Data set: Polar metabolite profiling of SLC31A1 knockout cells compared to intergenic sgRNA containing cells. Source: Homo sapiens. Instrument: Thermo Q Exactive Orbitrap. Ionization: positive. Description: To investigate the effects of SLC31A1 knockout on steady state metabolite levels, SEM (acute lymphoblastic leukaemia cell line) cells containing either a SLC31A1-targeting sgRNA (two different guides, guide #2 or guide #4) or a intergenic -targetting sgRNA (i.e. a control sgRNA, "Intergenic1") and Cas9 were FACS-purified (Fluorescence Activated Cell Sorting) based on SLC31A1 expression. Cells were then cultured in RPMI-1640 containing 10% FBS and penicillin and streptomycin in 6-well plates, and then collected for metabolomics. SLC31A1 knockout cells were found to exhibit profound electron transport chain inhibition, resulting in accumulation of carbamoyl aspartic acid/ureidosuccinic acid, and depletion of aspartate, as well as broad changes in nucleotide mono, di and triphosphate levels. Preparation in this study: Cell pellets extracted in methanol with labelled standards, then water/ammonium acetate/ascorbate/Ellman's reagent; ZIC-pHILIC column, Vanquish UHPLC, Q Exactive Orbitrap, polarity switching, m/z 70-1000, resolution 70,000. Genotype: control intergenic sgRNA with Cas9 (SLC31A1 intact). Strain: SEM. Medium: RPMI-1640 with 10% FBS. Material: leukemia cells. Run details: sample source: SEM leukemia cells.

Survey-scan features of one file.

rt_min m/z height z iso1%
4.30 319.020 2.1e5 - -
4.30 236.114 2.0e5 - -
4.30 125.082 2.0e5 - -
4.30 177.113 1.9e5 - -
4.30 218.103 1.9e5 - -
4.30 134.071 1.8e5 - -
4.30 209.103 1.8e5 - -
4.30 173.082 1.8e5 - -
4.30 183.088 1.7e5 - -
4.30 178.097 1.7e5 - -
4.30 222.135 1.6e5 - -
4.30 183.124 1.5e5 - -
4.30 247.130 1.5e5 - -
4.30 221.059 1.4e5 - -
4.30 224.114 1.4e5 - -
4.30 196.108 1.4e5 - -
4.30 189.113 1.3e5 - -
4.30 217.119 1.3e5 - -
4.30 230.103 1.3e5 - -
4.30 223.119 1.3e5 - -
4.30 158.038 1.2e5 - -
4.30 194.092 1.2e5 - -
4.30 219.099 1.1e5 - -
4.30 180.113 1.0e5 - -
4.30 157.072 1.0e5 - -
4.32 165.113 2.9e5 - -
4.32 143.075 2.6e5 - -
4.32 161.082 2.1e5 - -
4.32 445.201 1.3e5 - -
4.34 179.093 4.2e5 - -
4.34 138.066 3.6e5 - -
4.34 155.093 3.1e5 - -
4.34 142.061 2.3e5 - -
4.34 145.097 1.8e5 - -
4.34 142.098 1.6e5 - -
4.34 168.077 1.6e5 - -
4.34 205.108 1.5e5 - -
4.34 180.077 1.2e5 - -
4.34 182.104 1.1e5 - -
4.35 97.076 1.1e6 - -
4.35 98.071 1.0e6 - -
4.35 102.066 8.2e5 - -
4.35 110.071 4.3e5 - -
4.35 85.076 3.1e5 - -
4.35 116.082 2.2e5 - -
4.35 184.108 2.0e5 - -
4.35 89.071 1.9e5 - -
4.35 844.947 1.6e5 - -
4.35 109.076 1.3e5 - -
4.35 107.060 1.2e5 - -
4.37 136.062 6.4e5 - -
4.37 413.776 1.9e5 - -
4.37 358.227 1.8e5 - -
4.41 143.089 1.2e5 - -
4.41 143.128 1.1e5 - -
4.43 139.050 4.8e5 - -
4.43 187.071 3.2e5 - -
4.43 210.134 1.7e5 - -
4.45 169.061 1.2e5 - -
4.47 114.066 1.1e6 - -
4.47 157.061 1.1e6 1 7
4.49 155.081 1.0e6 1 11
4.49 225.039 4.3e5 - -
4.49 205.086 1.1e5 - -
4.49 253.082 1.1e5 - -
4.51 97.076 1.0e6 - -
4.51 115.087 3.6e5 - -
4.53 491.982 8.2e5 - -
4.53 260.076 1.7e5 - -
4.55 173.092 7.8e5 1 14
4.57 218.139 4.4e5 - -
4.57 457.200 3.5e5 1 21
4.57 869.942 2.0e5 - -
4.57 200.055 1.9e5 - -
4.57 178.050 1.5e5 - -
4.57 134.045 1.2e5 - -
4.58 137.023 1.3e5 - -
4.60 140.082 9.0e5 - -
4.60 137.082 8.3e5 - -
4.60 136.087 5.0e5 - -
4.60 179.093 3.9e5 - -
4.60 167.093 2.7e5 - -
4.60 166.097 2.6e5 - -
4.60 85.076 2.4e5 - -
4.60 145.097 2.4e5 - -
4.60 122.071 2.1e5 - -
4.60 184.108 1.7e5 - -
4.60 205.064 1.5e5 - -
4.60 195.123 1.3e5 - -
4.62 481.048 7.5e5 - -
4.62 125.090 1.8e5 - -
4.62 241.027 1.7e5 - -
4.62 197.044 1.5e5 - -
4.64 128.034 1.8e5 - -
4.66 255.043 8.9e5 - -
4.66 110.071 4.2e5 - -
4.66 89.995 4.2e5 - -
4.66 413.783 3.4e5 - -
4.66 163.098 3.2e5 - -
4.68 118.082 1.5e5 - -
4.68 414.066 1.2e5 - -
4.70 162.055 9.2e5 - -
4.70 90.108 4.0e5 - -
4.70 244.053 2.5e5 - -
4.74 129.104 5.4e5 - -
4.74 193.083 1.7e5 - -
4.76 162.055 9.4e5 1 12
4.76 180.065 6.6e5 1 16
4.76 241.154 5.0e5 1 16
4.78 414.225 4.2e5 1 16
4.80 415.036 2.0e5 - -
4.81 414.028 8.1e5 - -
4.83 124.087 1.1e6 - -
4.85 192.086 8.0e5 - -
4.85 229.154 1.0e5 - -
4.87 111.081 3.0e5 - -
4.87 215.139 1.1e5 - -
4.89 202.107 4.5e5 - -
4.89 255.043 4.5e5 - -
4.89 101.071 3.3e5 - -
4.89 112.087 2.5e5 - -
4.89 414.985 2.1e5 - -
4.89 140.082 1.9e5 - -
4.89 165.066 1.3e5 - -
4.89 415.978 1.3e5 - -
4.91 413.943 1.4e5 - -
4.91 414.083 1.4e5 - -
4.93 201.087 9.4e5 1 11
4.95 184.097 2.2e5 - -
4.97 413.968 6.9e5 - -
4.97 129.109 1.7e5 - -
4.97 228.243 1.1e5 - -
4.97 442.037 1.1e5 - -
4.99 97.076 3.1e5 - -
4.99 101.071 2.6e5 - -
4.99 176.104 1.8e5 - -
4.99 131.049 1.5e5 - -
4.99 572.084 1.2e5 - -
5.01 810.008 4.2e5 - -
5.01 175.116 2.0e5 - -
5.01 114.073 1.8e5 - -
5.01 103.054 1.8e5 - -
5.03 217.140 4.3e5 - -
5.03 176.105 2.4e5 - -
5.03 171.103 1.8e5 - -
5.03 125.097 1.4e5 - -
5.03 144.081 1.1e5 - -
5.04 221.121 9.2e5 - -
5.04 158.090 4.4e5 - -
5.04 178.118 1.5e5 - -
5.04 207.113 1.4e5 - -
5.04 190.086 1.3e5 - -
5.06 118.065 3.4e5 1 17
5.06 140.079 3.3e5 - -
5.06 169.084 2.0e5 - -
5.08 124.085 5.8e5 - -
5.08 152.107 2.7e5 - -
5.08 128.107 1.6e5 - -
5.10 231.097 4.5e5 - -
5.10 199.116 2.9e5 - -
5.10 129.110 1.9e5 - -
5.12 129.066 1.0e6 1 7
5.12 101.071 2.1e5 - -
5.14 417.996 3.7e5 - -
5.14 413.911 1.4e5 - -
5.20 124.087 9.4e5 - -
5.20 123.080 5.3e5 - -
5.20 90.219 1.2e5 - -
5.22 90.218 1.6e5 - -
5.22 397.981 1.2e5 - -
5.24 90.108 5.1e5 - -
5.24 103.500 3.3e5 - -
5.24 334.979 1.6e5 - -
5.24 202.017 1.3e5 - -
5.24 395.994 1.1e5 - -
5.26 255.043 1.1e6 1 12
5.26 379.971 7.4e5 - -
5.26 140.082 1.6e5 - -
5.26 112.084 1.2e5 - -
5.27 414.050 2.6e5 - -
5.27 350.986 1.7e5 - -
5.27 98.096 1.4e5 - -
5.29 413.782 4.7e5 - -
5.31 414.042 5.7e5 - -
5.31 396.979 4.9e5 - -
5.31 380.963 4.2e5 - -
5.31 810.054 2.6e5 - -
5.33 142.050 8.5e5 - -
5.33 413.960 4.0e5 - -
5.33 413.789 3.0e5 - -
5.33 414.059 2.5e5 - -
5.35 111.055 8.5e5 - -
5.37 184.006 3.7e5 - -
5.37 198.087 3.7e5 - -
5.37 243.061 3.4e5 - -
5.37 309.126 3.3e5 1 24
5.37 160.043 1.6e5 - -
5.37 492.985 1.5e5 - -
5.39 403.004 6.6e5 1 25
5.39 398.976 3.8e5 - -
